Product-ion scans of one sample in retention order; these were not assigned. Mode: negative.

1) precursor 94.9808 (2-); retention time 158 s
76.970 / 1; 79.957 / 26; 94.981 / 100

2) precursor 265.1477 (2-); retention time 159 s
59.013 / 8; 91.633 / 3; 96.960 / 51; 99.045 / 8; 145.030 / 7; 147.469 / 2; 166.845 / 2; 174.813 / 2; 209.654 / 2; 228.481 / 2; 265.148 / 100

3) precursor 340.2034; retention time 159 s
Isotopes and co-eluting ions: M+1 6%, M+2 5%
58.956 / 1; 61.085 / 1; 110.972 / 1; 112.060 / 1; 156.048 / 1; 183.012 / 1; 184.015 / 1; 238.212 / 1; 321.866 / 1; 336.821 / 1; 340.204 / 100

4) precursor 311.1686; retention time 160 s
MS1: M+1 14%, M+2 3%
183.012 / 4; 311.169 / 100

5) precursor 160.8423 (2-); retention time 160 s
50.168 / 58; 62.342 / 66; 62.430 / 65; 65.135 / 63; 74.058 / 58; 78.716 / 70; 91.178 / 68; 91.399 / 66; 125.900 / 100; 145.839 / 73; 146.218 / 76

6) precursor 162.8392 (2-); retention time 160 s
52.575 / 51; 54.109 / 47; 54.454 / 48; 57.245 / 63; 58.352 / 46; 59.965 / 63; 65.774 / 55; 70.118 / 55; 79.694 / 56; 91.634 / 100; 95.292 / 62; 125.900 / 56; 179.097 / 69

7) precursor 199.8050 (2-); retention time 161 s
50.116 / 56; 53.361 / 58; 54.457 / 59; 56.434 / 58; 63.896 / 57; 64.382 / 66; 65.747 / 56; 67.342 / 62; 73.442 / 75; 74.920 / 70; 75.966 / 58; 86.774 / 73; 95.649 / 79; 97.846 / 62; 99.068 / 65; 112.169 / 69; 113.746 / 82; 115.718 / 72; 128.682 / 77; 162.068 / 82; 183.311 / 100; 191.129 / 76

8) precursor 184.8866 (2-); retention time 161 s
50.484 / 62; 51.451 / 64; 54.146 / 80; 57.217 / 69; 61.680 / 78; 63.202 / 68; 66.418 / 80; 69.196 / 68; 74.181 / 71; 75.017 / 96; 91.634 / 98; 105.448 / 82; 126.368 / 87; 138.888 / 100; 150.998 / 81; 153.130 / 82; 203.498 / 96

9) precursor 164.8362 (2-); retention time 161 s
96.960 / 100

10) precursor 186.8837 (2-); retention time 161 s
53.635 / 14; 57.608 / 13; 60.752 / 15; 67.377 / 13; 70.453 / 13; 79.957 / 57; 84.495 / 13; 87.342 / 14; 90.087 / 14; 91.632 / 24; 95.896 / 12; 100.195 / 13; 107.050 / 100; 125.097 / 30; 131.838 / 16; 134.600 / 16; 149.957 / 14; 158.581 / 15; 167.685 / 18; 168.430 / 16; 175.137 / 15; 179.429 / 20

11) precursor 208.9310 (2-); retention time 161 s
55.389 / 15; 57.266 / 15; 61.230 / 17; 79.452 / 17; 79.957 / 18; 80.965 / 100; 96.960 / 46; 112.218 / 20; 163.030 / 20; 176.351 / 19

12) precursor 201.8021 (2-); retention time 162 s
50.931 / 21; 63.626 / 23; 69.664 / 22; 72.544 / 21; 86.843 / 24; 94.198 / 19; 98.250 / 23; 107.062 / 26; 112.904 / 21; 116.929 / 100; 120.565 / 22; 120.690 / 23; 124.192 / 22; 125.434 / 24; 129.996 / 22; 135.780 / 22; 164.365 / 26; 174.157 / 23; 179.618 / 22; 214.834 / 27; 221.255 / 23; 221.323 / 25

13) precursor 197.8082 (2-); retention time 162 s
50.019 / 66; 51.403 / 78; 77.779 / 70; 79.457 / 78; 82.130 / 100; 82.600 / 86; 90.613 / 85; 95.243 / 81; 104.183 / 87; 105.236 / 86; 135.170 / 89; 145.150 / 91; 151.223 / 94; 157.503 / 85; 187.275 / 100; 203.696 / 86

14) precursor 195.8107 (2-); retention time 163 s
61.029 / 3; 64.773 / 4; 69.045 / 3; 73.735 / 4; 73.849 / 4; 79.957 / 100; 91.633 / 7; 95.165 / 3; 115.326 / 4; 129.673 / 4; 132.049 / 32; 183.888 / 4; 198.675 / 4; 213.131 / 5

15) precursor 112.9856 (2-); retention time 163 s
68.995 / 100; 112.986 / 8

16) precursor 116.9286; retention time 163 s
99.926 / 10; 116.929 / 100

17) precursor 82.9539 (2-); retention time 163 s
66.959 / 4; 82.954 / 100

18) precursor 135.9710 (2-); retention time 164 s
80.965 / 7; 105.960 / 2; 109.942 / 9; 135.971 / 100

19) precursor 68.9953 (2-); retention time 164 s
68.995 / 100; 69.463 / 1

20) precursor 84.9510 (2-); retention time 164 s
68.956 / 4; 84.951 / 100

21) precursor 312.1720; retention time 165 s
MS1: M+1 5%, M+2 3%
183.012 / 1; 312.172 / 100

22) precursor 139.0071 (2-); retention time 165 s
96.960 / 96; 139.007 / 100

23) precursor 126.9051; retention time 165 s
61.982 / 1; 83.050 / 1; 92.015 / 1; 98.956 / 2; 113.040 / 1; 121.048 / 1; 126.905 / 100

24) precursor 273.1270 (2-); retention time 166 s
96.960 / 100; 183.139 / 11; 255.124 / 12; 273.127 / 72; 449.295 / 40; 450.299 / 10

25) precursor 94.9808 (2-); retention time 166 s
67.030 / 1; 76.970 / 1; 79.957 / 24; 91.634 / 1; 94.981 / 100

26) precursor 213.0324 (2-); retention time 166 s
60.215 / 1; 67.509 / 1; 70.864 / 1; 73.407 / 1; 79.957 / 1; 80.236 / 1; 80.306 / 1; 91.632 / 1; 91.634 / 2; 96.960 / 18; 97.048 / 1; 128.564 / 1; 141.805 / 1; 178.612 / 1; 185.038 / 12; 207.812 / 1; 213.033 / 100; 223.033 / 1

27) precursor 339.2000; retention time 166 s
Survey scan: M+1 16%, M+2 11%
60.940 / 1; 75.994 / 1; 105.898 / 1; 108.111 / 1; 183.013 / 2; 201.889 / 1; 207.005 / 1; 240.145 / 1; 291.810 / 1; 339.200 / 100

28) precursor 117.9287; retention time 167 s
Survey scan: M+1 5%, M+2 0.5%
83.971 / 1; 100.926 / 11; 117.929 / 100

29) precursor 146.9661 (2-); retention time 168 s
61.988 / 100

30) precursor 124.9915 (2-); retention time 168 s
96.960 / 100; 124.992 / 100

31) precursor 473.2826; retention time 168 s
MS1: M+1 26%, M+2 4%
325.170 / 1; 457.252 / 1; 473.283 / 100

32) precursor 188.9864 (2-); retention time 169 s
78.386 / 2; 79.957 / 5; 80.965 / 24; 105.807 / 2; 107.481 / 2; 109.030 / 69; 113.420 / 2; 116.958 / 2; 126.193 / 2; 133.945 / 2; 134.912 / 2; 173.152 / 2; 179.597 / 2; 183.135 / 2; 188.987 / 100; 195.246 / 3

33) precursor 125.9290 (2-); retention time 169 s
53.119 / 1; 53.926 / 2; 55.705 / 1; 56.120 / 1; 57.298 / 1; 57.966 / 1; 68.500 / 1; 72.536 / 1; 73.789 / 1; 75.870 / 1; 88.668 / 2; 89.357 / 1; 91.633 / 2; 92.808 / 1; 96.960 / 2; 99.089 / 1; 99.813 / 1; 108.367 / 1; 124.366 / 1; 125.929 / 100; 137.275 / 1; 137.292 / 1

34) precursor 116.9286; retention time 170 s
73.029 / 1; 99.926 / 10; 116.929 / 100

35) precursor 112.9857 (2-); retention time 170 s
68.995 / 100; 112.986 / 8

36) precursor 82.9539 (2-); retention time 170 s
66.959 / 4; 82.954 / 100

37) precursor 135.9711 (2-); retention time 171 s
80.965 / 6; 91.633 / 2; 105.960 / 2; 109.942 / 8; 135.971 / 100

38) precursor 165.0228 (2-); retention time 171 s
95.952 / 4; 96.960 / 100; 165.023 / 81

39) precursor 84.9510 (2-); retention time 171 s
68.956 / 3; 84.951 / 100

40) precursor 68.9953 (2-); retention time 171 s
51.016 / 1; 52.386 / 1; 54.429 / 1; 61.860 / 1; 68.995 / 100; 76.590 / 1; 79.619 / 1; 80.666 / 1; 88.563 / 1

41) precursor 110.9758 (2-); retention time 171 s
79.957 / 9; 80.965 / 1; 95.935 / 1; 95.952 / 2; 98.222 / 1; 110.976 / 100

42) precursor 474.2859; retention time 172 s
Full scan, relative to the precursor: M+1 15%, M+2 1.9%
260.734 / 1; 458.257 / 1; 474.286 / 100

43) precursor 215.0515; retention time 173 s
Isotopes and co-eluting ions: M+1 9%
82.957 / 1; 112.086 / 1; 146.111 / 1; 151.040 / 1; 187.034 / 1; 215.052 / 100

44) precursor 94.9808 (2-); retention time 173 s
67.030 / 3; 76.970 / 3; 79.957 / 25; 94.981 / 100

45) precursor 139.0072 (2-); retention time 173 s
96.960 / 100; 139.007 / 91

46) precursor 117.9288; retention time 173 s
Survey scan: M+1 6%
68.928 / 1; 100.926 / 8; 105.883 / 1; 117.929 / 100

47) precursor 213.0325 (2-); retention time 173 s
57.498 / 1; 66.787 / 1; 73.565 / 1; 78.138 / 1; 78.915 / 1; 88.378 / 1; 94.935 / 1; 96.591 / 1; 96.960 / 22; 99.726 / 1; 100.639 / 1; 101.992 / 1; 109.994 / 1; 112.513 / 1; 113.542 / 2; 114.234 / 1; 163.755 / 1; 185.037 / 12; 213.033 / 100

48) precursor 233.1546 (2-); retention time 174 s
71.554 / 1; 73.490 / 1; 74.500 / 1; 77.626 / 1; 95.677 / 1; 96.565 / 1; 107.392 / 1; 108.022 / 5; 118.327 / 1; 121.654 / 1; 126.258 / 2; 128.658 / 1; 131.406 / 1; 141.002 / 8; 153.055 / 2; 169.066 / 2; 184.430 / 1; 201.035 / 1; 202.847 / 1; 221.686 / 1; 224.587 / 1; 233.155 / 100

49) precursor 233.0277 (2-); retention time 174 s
50.899 / 1; 58.273 / 2; 64.818 / 2; 80.965 / 1; 100.599 / 2; 108.022 / 3; 111.364 / 1; 112.585 / 1; 126.713 / 2; 130.702 / 1; 140.735 / 2; 141.002 / 11; 153.056 / 3; 168.831 / 2; 186.149 / 2; 233.028 / 100; 238.874 / 2; 243.903 / 2

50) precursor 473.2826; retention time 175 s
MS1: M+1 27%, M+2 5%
205.160 / 1; 473.283 / 100

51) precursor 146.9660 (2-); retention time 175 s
61.988 / 100

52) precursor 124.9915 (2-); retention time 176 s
96.960 / 100; 124.992 / 96

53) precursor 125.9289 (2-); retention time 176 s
55.837 / 2; 57.014 / 1; 57.545 / 1; 60.120 / 1; 62.810 / 1; 63.056 / 1; 64.001 / 1; 66.375 / 1; 74.692 / 1; 82.564 / 2; 90.928 / 2; 91.307 / 1; 91.620 / 2; 91.633 / 2; 96.960 / 2; 98.315 / 1; 111.937 / 1; 125.929 / 100

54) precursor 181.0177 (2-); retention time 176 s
52.994 / 3; 57.055 / 3; 71.106 / 2; 79.957 / 32; 92.063 / 3; 92.908 / 3; 96.960 / 40; 98.135 / 3; 98.941 / 3; 104.964 / 3; 121.504 / 3; 134.861 / 3; 136.219 / 3; 136.370 / 4; 148.991 / 13; 151.007 / 30; 159.629 / 3; 181.018 / 100

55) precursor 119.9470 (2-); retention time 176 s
61.988 / 100

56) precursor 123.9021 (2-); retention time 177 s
52.925 / 1; 54.872 / 1; 56.572 / 1; 61.253 / 1; 69.059 / 1; 69.131 / 1; 78.087 / 1; 82.021 / 2; 103.913 / 1; 123.902 / 100; 131.778 / 1

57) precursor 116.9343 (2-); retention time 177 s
99.926 / 100

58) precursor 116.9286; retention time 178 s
99.926 / 10; 116.929 / 100

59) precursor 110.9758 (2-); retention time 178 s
79.957 / 9; 80.965 / 1; 95.952 / 2; 110.976 / 100

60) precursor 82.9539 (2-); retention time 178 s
66.959 / 4; 82.954 / 100

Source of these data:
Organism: Mus musculus
Instrument: Thermo Exactive Plus Orbitrap
Study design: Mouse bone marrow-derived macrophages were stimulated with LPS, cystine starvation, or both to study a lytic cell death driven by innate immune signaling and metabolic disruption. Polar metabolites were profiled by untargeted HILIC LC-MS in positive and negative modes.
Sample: treatment: LPS; method: HILIC, negative mode; material: bone marrow-derived macrophages; genotype: wild type; time: 9 h
Dataset: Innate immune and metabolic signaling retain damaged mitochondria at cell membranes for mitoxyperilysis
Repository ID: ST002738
